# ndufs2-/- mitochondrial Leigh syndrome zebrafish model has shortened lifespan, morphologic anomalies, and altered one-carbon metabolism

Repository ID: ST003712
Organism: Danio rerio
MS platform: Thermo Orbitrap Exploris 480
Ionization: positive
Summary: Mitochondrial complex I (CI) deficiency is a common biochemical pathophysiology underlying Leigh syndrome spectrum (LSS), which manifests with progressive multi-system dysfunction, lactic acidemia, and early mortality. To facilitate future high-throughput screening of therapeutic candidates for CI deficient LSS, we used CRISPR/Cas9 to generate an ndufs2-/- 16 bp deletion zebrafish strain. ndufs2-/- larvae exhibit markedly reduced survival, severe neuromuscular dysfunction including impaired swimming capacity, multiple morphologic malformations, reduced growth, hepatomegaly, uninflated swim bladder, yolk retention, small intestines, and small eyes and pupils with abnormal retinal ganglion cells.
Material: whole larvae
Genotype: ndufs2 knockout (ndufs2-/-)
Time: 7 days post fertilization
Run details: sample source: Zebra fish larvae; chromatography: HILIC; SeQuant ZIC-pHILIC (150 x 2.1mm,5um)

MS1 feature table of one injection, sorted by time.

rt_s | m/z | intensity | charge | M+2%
55 | 568.381 | 7.1e5 | - | -
55 | 706.147 | 7.0e5 | - | -
55 | 655.443 | 6.8e5 | - | -
55 | 779.525 | 6.7e5 | - | -
55 | 88.066 | 6.7e5 | - | -
55 | 647.770 | 6.4e5 | - | -
55 | 514.396 | 6.1e5 | - | -
55 | 644.184 | 6.1e5 | - | -
55 | 730.825 | 5.9e5 | - | -
55 | 590.394 | 5.9e5 | - | -
55 | 641.427 | 5.6e5 | - | -
55 | 582.396 | 5.6e5 | - | -
55 | 812.524 | 5.3e5 | - | -
55 | 578.145 | 5.2e5 | - | -
55 | 630.480 | 4.9e5 | - | -
55 | 629.425 | 4.9e5 | - | -
55 | 600.158 | 4.7e5 | - | -
55 | 87.064 | 4.3e5 | - | -
55 | 667.452 | 4.3e5 | - | -
55 | 612.407 | 3.8e5 | - | -
56 | 84.510 | 1.9e6 | - | -
56 | 89.731 | 1.6e6 | - | -
56 | 860.619 | 1.2e6 | 1 | -
56 | 735.498 | 1.0e6 | - | -
56 | 722.514 | 9.9e5 | - | -
56 | 638.101 | 9.7e5 | - | -
56 | 664.449 | 9.3e5 | - | -
56 | 531.362 | 9.2e5 | 2 | -
56 | 760.606 | 8.8e5 | - | -
56 | 701.140 | 8.6e5 | 3 | -
56 | 524.355 | 8.5e5 | - | -
56 | 458.315 | 7.7e5 | - | -
56 | 226.776 | 7.1e5 | - | -
56 | 538.370 | 6.3e5 | - | -
56 | 560.384 | 6.3e5 | - | -
56 | 618.419 | 6.2e5 | - | -
56 | 752.524 | 6.2e5 | - | -
56 | 682.127 | 6.1e5 | - | -
56 | 517.347 | 6.0e5 | - | -
56 | 648.436 | 5.4e5 | 2 | -
56 | 670.196 | 5.4e5 | - | -
56 | 659.192 | 5.3e5 | - | -
56 | 614.417 | 5.0e5 | - | -
56 | 740.169 | 5.0e5 | - | -
56 | 867.577 | 5.0e5 | - | -
56 | 898.598 | 4.6e5 | - | -
56 | 604.078 | 4.6e5 | 3 | -
56 | 754.845 | 4.3e5 | - | -
58 | 862.634 | 1.9e6 | 1 | -
58 | 718.540 | 1.8e6 | - | -
58 | 730.540 | 1.7e6 | - | -
58 | 802.538 | 1.6e6 | 1 | -
58 | 84.621 | 1.3e6 | - | -
58 | 778.577 | 1.3e6 | - | -
58 | 746.607 | 1.1e6 | - | -
58 | 740.524 | 1.1e6 | 1 | -
58 | 796.527 | 1.1e6 | - | -
58 | 86.953 | 1.1e6 | - | -
58 | 799.546 | 1.1e6 | - | -
58 | 650.433 | 1.0e6 | - | -
58 | 694.460 | 9.3e5 | - | -
58 | 816.624 | 9.3e5 | 1 | -
58 | 708.476 | 8.7e5 | - | -
58 | 626.422 | 8.5e5 | - | -
58 | 642.773 | 8.4e5 | - | -
58 | 688.460 | 8.3e5 | - | -
58 | 698.965 | 8.1e5 | 2 | -
58 | 502.342 | 8.1e5 | - | -
58 | 776.609 | 7.9e5 | - | -
58 | 597.148 | 7.6e5 | - | -
58 | 752.561 | 7.4e5 | - | -
58 | 623.505 | 7.1e5 | - | -
58 | 771.575 | 6.7e5 | - | -
58 | 804.592 | 6.6e5 | - | -
58 | 81.395 | 6.3e5 | - | -
58 | 89.619 | 6.2e5 | - | -
58 | 680.444 | 6.2e5 | - | -
58 | 800.582 | 5.8e5 | - | -
58 | 829.617 | 5.7e5 | - | -
58 | 662.449 | 5.4e5 | 3 | -
58 | 820.527 | 5.2e5 | - | -
58 | 824.608 | 5.1e5 | - | -
58 | 715.815 | 5.0e5 | - | -
58 | 89.955 | 4.7e5 | - | -
58 | 658.443 | 4.5e5 | - | -
58 | 788.524 | 4.4e5 | - | -
58 | 651.688 | 4.1e5 | - | -
58 | 696.143 | 4.0e5 | - | -
59 | 473.321 | 9.1e5 | - | -
59 | 562.381 | 9.1e5 | - | -
59 | 738.486 | 9.1e5 | - | -
59 | 606.407 | 9.0e5 | - | -
59 | 764.599 | 7.9e5 | - | -
59 | 451.308 | 7.1e5 | - | -
59 | 480.329 | 7.1e5 | - | -
59 | 84.398 | 6.9e5 | - | -
59 | 620.423 | 6.3e5 | - | -
59 | 518.355 | 6.1e5 | - | -
59 | 704.523 | 6.1e5 | - | -
59 | 561.373 | 4.7e5 | - | -
59 | 640.438 | 4.1e5 | - | -
60 | 636.418 | 8.2e5 | - | -
60 | 422.287 | 6.3e5 | - | -
62 | 704.561 | 6.5e5 | - | -
63 | 769.559 | 8.6e5 | - | -
63 | 786.566 | 7.5e5 | - | -
63 | 81.396 | 7.4e5 | - | -
63 | 719.580 | 7.3e5 | - | -
63 | 716.524 | 6.7e5 | - | -
63 | 731.543 | 6.4e5 | - | -
63 | 838.635 | 6.3e5 | - | -
63 | 651.437 | 6.1e5 | - | -
63 | 735.565 | 6.0e5 | - | -
63 | 245.187 | 5.5e5 | - | -
63 | 724.471 | 4.6e5 | - | -
63 | 723.517 | 3.6e5 | - | -
63 | 730.576 | 3.3e5 | - | -
65 | 854.629 | 5.0e5 | - | -
65 | 622.402 | 4.7e5 | - | -
65 | 123.056 | 3.5e5 | - | -
66 | 798.543 | 1.7e6 | - | -
66 | 761.567 | 7.3e5 | - | -
66 | 460.313 | 7.2e5 | - | -
66 | 534.349 | 7.0e5 | - | -
66 | 716.561 | 5.2e5 | - | -
66 | 81.619 | 4.1e5 | - | -
66 | 770.511 | 3.9e5 | - | -
66 | 695.462 | 3.6e5 | - | -
66 | 839.612 | 3.0e5 | - | -
68 | 768.556 | 1.9e6 | - | -
68 | 608.387 | 1.5e6 | 1 | -
68 | 719.543 | 1.1e6 | - | -
68 | 770.571 | 1.1e6 | - | -
68 | 652.413 | 1.0e6 | 1 | -
68 | 828.613 | 1.0e6 | - | -
68 | 548.365 | 1.0e6 | - | -
68 | 504.339 | 9.8e5 | - | -
68 | 592.392 | 8.5e5 | - | -
68 | 84.733 | 7.3e5 | - | -
68 | 800.618 | 7.0e5 | - | -
68 | 724.529 | 6.6e5 | - | -
68 | 696.439 | 5.8e5 | - | -
68 | 87.401 | 5.5e5 | - | -
68 | 817.653 | 4.9e5 | - | -
68 | 474.328 | 3.6e5 | - | -
68 | 328.234 | 3.5e5 | - | -
68 | 599.505 | 3.1e5 | - | -
69 | 814.634 | 1.4e6 | 1 | -
69 | 796.623 | 5.7e5 | - | -
69 | 802.634 | 5.5e5 | - | -
69 | 578.376 | 5.4e5 | - | -
69 | 760.621 | 4.0e5 | - | -
69 | 666.428 | 3.7e5 | - | -
69 | 702.545 | 3.1e5 | - | -
69 | 772.623 | 3.1e5 | - | -
71 | 490.323 | 9.0e5 | - | -
71 | 813.622 | 7.6e5 | - | -
71 | 446.297 | 7.6e5 | - | -
71 | 416.286 | 6.6e5 | - | -
71 | 454.390 | 4.5e5 | - | -
71 | 814.597 | 4.0e5 | - | -
71 | 180.102 | 3.8e5 | - | -
71 | 718.595 | 3.4e5 | - | -
71 | 708.498 | 2.9e5 | - | -
71 | 740.466 | 2.7e5 | - | -
71 | 88.062 | 2.5e5 | - | -
71 | 677.551 | 2.3e5 | - | -
72 | 718.576 | 1.5e6 | - | -
72 | 760.564 | 1.3e6 | 1 | -
72 | 627.536 | 1.1e6 | 1 | -
72 | 651.536 | 9.0e5 | - | -
72 | 402.271 | 8.1e5 | - | -
72 | 87.625 | 7.2e5 | - | -
72 | 761.568 | 7.2e5 | - | -
72 | 415.255 | 7.0e5 | - | -
72 | 806.551 | 6.6e5 | - | -
72 | 512.468 | 5.9e5 | - | -
72 | 904.594 | 4.2e5 | - | -
72 | 372.260 | 4.2e5 | - | -
72 | 806.608 | 4.2e5 | - | -
72 | 450.359 | 3.0e5 | - | -
73 | 689.560 | 1.9e6 | 1 | -
73 | 814.634 | 1.8e6 | - | -
73 | 456.406 | 1.4e6 | 1 | -
73 | 747.611 | 1.1e6 | - | -
73 | 132.102 | 9.3e5 | - | -
73 | 816.650 | 8.6e5 | - | -
73 | 673.626 | 7.6e5 | - | -
73 | 358.244 | 6.4e5 | - | -
73 | 164.074 | 5.7e5 | - | -
73 | 682.231 | 4.8e5 | - | -
73 | 655.815 | 4.5e5 | - | -
73 | 88.112 | 4.3e5 | - | -
73 | 803.637 | 3.6e5 | - | -
73 | 688.529 | 3.6e5 | - | -
73 | 474.269 | 3.6e5 | - | -
73 | 847.675 | 3.2e5 | - | -
73 | 811.533 | 3.2e5 | - | -
73 | 735.602 | 3.0e5 | - | -
73 | 608.466 | 3.0e5 | - | -
73 | 887.567 | 3.0e5 | - | -
75 | 217.155 | 9.2e5 | - | -
75 | 427.362 | 6.2e5 | - | -
75 | 409.184 | 5.7e5 | - | -
75 | 484.437 | 5.5e5 | - | -
75 | 448.343 | 5.4e5 | - | -
75 | 314.218 | 5.2e5 | - | -
75 | 761.618 | 5.2e5 | - | -
75 | 453.211 | 3.7e5 | - | -
75 | 487.354 | 3.4e5 | - | -
75 | 622.895 | 3.1e5 | - | -
75 | 485.396 | 3.1e5 | - | -
75 | 798.658 | 2.9e5 | - | -
76 | 676.548 | 8.2e5 | - | -
76 | 782.241 | 3.9e5 | - | -
76 | 459.281 | 3.9e5 | - | -
76 | 902.578 | 3.3e5 | - | -
78 | 172.134 | 5.9e5 | - | -
78 | 253.165 | 3.7e5 | - | -
78 | 111.092 | 3.4e5 | - | -
78 | 186.113 | 3.3e5 | - | -
79 | 424.343 | 1.8e6 | 1 | -
79 | 429.378 | 1.8e6 | 1 | -
79 | 443.385 | 1.6e6 | 1 | -
79 | 705.592 | 1.4e6 | 1 | -
79 | 371.228 | 1.3e6 | - | -
79 | 441.370 | 1.3e6 | - | -
79 | 570.357 | 8.4e5 | 1 | -
79 | 365.158 | 7.8e5 | - | -
79 | 743.599 | 7.6e5 | - | -
79 | 717.592 | 7.2e5 | - | -
79 | 414.359 | 6.2e5 | - | -
79 | 731.608 | 6.0e5 | - | -
79 | 558.350 | 5.4e5 | - | -
79 | 457.365 | 5.1e5 | - | -
79 | 602.376 | 4.9e5 | - | -
79 | 461.339 | 4.8e5 | - | -
79 | 646.402 | 3.8e5 | - | -
79 | 606.451 | 3.8e5 | - | -
79 | 447.331 | 3.8e5 | - | -
79 | 812.546 | 3.7e5 | - | -
79 | 588.360 | 3.5e5 | - | -
79 | 632.386 | 2.8e5 | - | -
81 | 550.388 | 7.1e5 | 1 | -
81 | 544.341 | 6.2e5 | 1 | -
81 | 673.426 | 4.2e5 | - | -
81 | 383.332 | 3.6e5 | - | -
81 | 590.383 | 3.4e5 | - | -
81 | 881.518 | 3.2e5 | - | -
81 | 725.558 | 2.4e5 | - | -
82 | 523.360 | 1.9e6 | 1 | -
82 | 811.670 | 8.6e5 | 1 | -
82 | 664.621 | 4.3e5 | - | -
82 | 349.184 | 3.8e5 | - | -
82 | 799.671 | 3.6e5 | - | -
82 | 755.608 | 2.4e5 | - | -
83 | 446.328 | 1.2e6 | - | -
83 | 552.404 | 1.1e6 | 1 | -
83 | 785.655 | 8.7e5 | 1 | -
83 | 439.354 | 8.7e5 | - | -
83 | 321.132 | 7.7e5 | - | -
83 | 823.670 | 6.8e5 | 1 | -
83 | 625.520 | 6.6e5 | 1 | -
83 | 797.655 | 5.6e5 | - | -
83 | 436.380 | 3.9e5 | - | -
83 | 394.296 | 3.3e5 | - | -
83 | 442.373 | 3.3e5 | - | -
83 | 615.558 | 3.1e5 | - | -
85 | 233.150 | 1.9e6 | - | -
85 | 542.325 | 1.8e6 | 1 | 19
85 | 277.105 | 1.0e6 | - | -
85 | 261.132 | 8.8e5 | - | -
85 | 398.327 | 8.5e5 | - | -
85 | 157.170 | 5.5e5 | - | -
85 | 305.158 | 4.9e5 | - | -
85 | 230.248 | 4.8e5 | - | -
85 | 196.097 | 4.7e5 | - | -
85 | 514.323 | 4.6e5 | - | -
85 | 470.297 | 4.4e5 | - | -
85 | 272.259 | 3.9e5 | - | -
85 | 548.372 | 3.6e5 | - | -
85 | 462.292 | 3.6e5 | - | -
85 | 546.356 | 3.5e5 | - | -
85 | 418.266 | 3.5e5 | - | -
85 | 220.119 | 3.4e5 | - | -
85 | 274.177 | 3.4e5 | - | -
85 | 386.327 | 3.3e5 | - | -
85 | 651.568 | 3.2e5 | - | -
85 | 426.271 | 3.2e5 | - | -
85 | 396.312 | 3.0e5 | - | -
85 | 413.338 | 2.0e5 | - | -
86 | 518.323 | 1.2e6 | 1 | -
86 | 496.328 | 6.5e5 | - | -
86 | 500.308 | 4.2e5 | - | -
86 | 759.639 | 3.5e5 | - | -
86 | 580.435 | 3.3e5 | - | -
86 | 496.323 | 3.0e5 | - | -
86 | 464.387 | 2.4e5 | - | -
86 | 172.153 | 2.2e5 | - | -
88 | 233.079 | 7.5e5 | - | -
88 | 534.297 | 7.4e5 | - | -
88 | 392.281 | 7.2e5 | - | -
88 | 1019.706 | 3.5e5 | - | -
88 | 746.535 | 3.0e5 | - | -
88 | 673.626 | 2.9e5 | - | -
89 | 198.053 | 1.6e6 | - | -
89 | 217.105 | 1.1e6 | - | -
89 | 212.150 | 1.1e6 | - | -
89 | 478.329 | 5.7e5 | - | -
89 | 372.312 | 5.4e5 | - | -
89 | 239.080 | 5.0e5 | - | -
89 | 371.328 | 4.6e5 | - | -
89 | 554.394 | 4.6e5 | - | -
89 | 538.388 | 4.0e5 | - | -
89 | 608.220 | 3.3e5 | - | -
89 | 210.080 | 3.0e5 | - | -
91 | 480.346 | 1.1e6 | 1 | -
91 | 444.369 | 7.8e5 | - | -
91 | 150.113 | 7.4e5 | - | -
91 | 585.362 | 7.3e5 | - | -
91 | 656.399 | 6.5e5 | - | -
91 | 368.280 | 5.7e5 | - | -
91 | 358.296 | 5.7e5 | - | -
91 | 214.142 | 5.1e5 | - | -
91 | 508.377 | 3.8e5 | - | -
91 | 357.284 | 2.9e5 | - | -
91 | 985.667 | 2.6e5 | - | -
91 | 650.397 | 2.5e5 | - | -
91 | 580.362 | 2.4e5 | - | -
92 | 300.290 | 1.7e6 | - | -
92 | 471.388 | 1.5e6 | - | -
92 | 494.325 | 1.4e6 | 1 | 71
92 | 991.675 | 1.1e6 | 1 | -
92 | 528.310 | 6.4e5 | - | -
92 | 419.344 | 5.6e5 | - | -
92 | 641.388 | 4.6e5 | - | -
92 | 506.325 | 4.3e5 | - | -
92 | 520.281 | 4.1e5 | - | -
92 | 193.157 | 3.7e5 | - | -
92 | 491.315 | 3.5e5 | - | -
94 | 1082.651 | 1.0e6 | 1 | -
94 | 508.341 | 8.7e5 | 1 | -
94 | 156.139 | 7.5e5 | - | -
94 | 1028.649 | 6.7e5 | 1 | -
94 | 504.307 | 5.6e5 | - | -
94 | 370.296 | 4.9e5 | - | -
94 | 468.346 | 4.3e5 | - | -
94 | 385.275 | 4.2e5 | - | -
94 | 606.371 | 4.2e5 | - | -
94 | 494.362 | 4.0e5 | - | -
94 | 462.323 | 4.0e5 | - | -
94 | 292.264 | 3.9e5 | - | -
94 | 963.644 | 3.8e5 | - | -
94 | 555.298 | 2.4e5 | - | -
95 | 104.071 | 1.9e6 | - | -
95 | 464.315 | 1.5e6 | - | -
95 | 813.686 | 1.4e6 | 1 | -
95 | 478.294 | 1.4e6 | 1 | -
95 | 512.372 | 1.4e6 | 1 | -
95 | 1014.634 | 8.8e5 | 1 | -
95 | 310.275 | 7.6e5 | - | -
95 | 986.602 | 7.5e5 | 1 | -
95 | 331.206 | 6.9e5 | - | -
95 | 977.659 | 6.9e5 | 1 | -
95 | 935.612 | 6.9e5 | - | -
95 | 949.627 | 6.7e5 | - | -
95 | 435.348 | 6.6e5 | - | -
95 | 366.265 | 6.5e5 | - | -
95 | 143.082 | 6.4e5 | - | -
95 | 452.315 | 5.9e5 | - | -
95 | 500.278 | 5.7e5 | - | -
95 | 478.331 | 4.9e5 | - | -
95 | 414.322 | 3.9e5 | - | -
95 | 342.265 | 3.4e5 | - | -
95 | 907.581 | 3.3e5 | - | -
95 | 339.290 | 2.9e5 | - | -
95 | 440.338 | 2.7e5 | - | -
95 | 462.299 | 2.3e5 | - | -
96 | 343.296 | 2.0e6 | 1 | -
96 | 468.310 | 1.9e6 | 1 | -
96 | 279.171 | 1.5e6 | - | -
96 | 356.280 | 1.1e6 | - | -
96 | 240.233 | 1.0e6 | - | -
96 | 436.283 | 8.7e5 | - | -
96 | 192.163 | 7.8e5 | - | -
96 | 219.134 | 6.8e5 | - | -
96 | 440.315 | 6.5e5 | - | -
96 | 436.307 | 6.5e5 | - | -
96 | 416.338 | 6.4e5 | - | -
96 | 408.250 | 6.2e5 | - | -
96 | 274.275 | 5.7e5 | - | -
96 | 344.280 | 5.6e5 | - | -
96 | 476.276 | 5.3e5 | - | -
96 | 412.307 | 4.9e5 | - | -
96 | 260.161 | 4.9e5 | - | -
96 | 304.301 | 3.6e5 | - | -
96 | 562.344 | 3.3e5 | - | -
96 | 492.250 | 3.1e5 | - | -
96 | 502.294 | 3.1e5 | - | -
96 | 571.271 | 2.8e5 | - | -
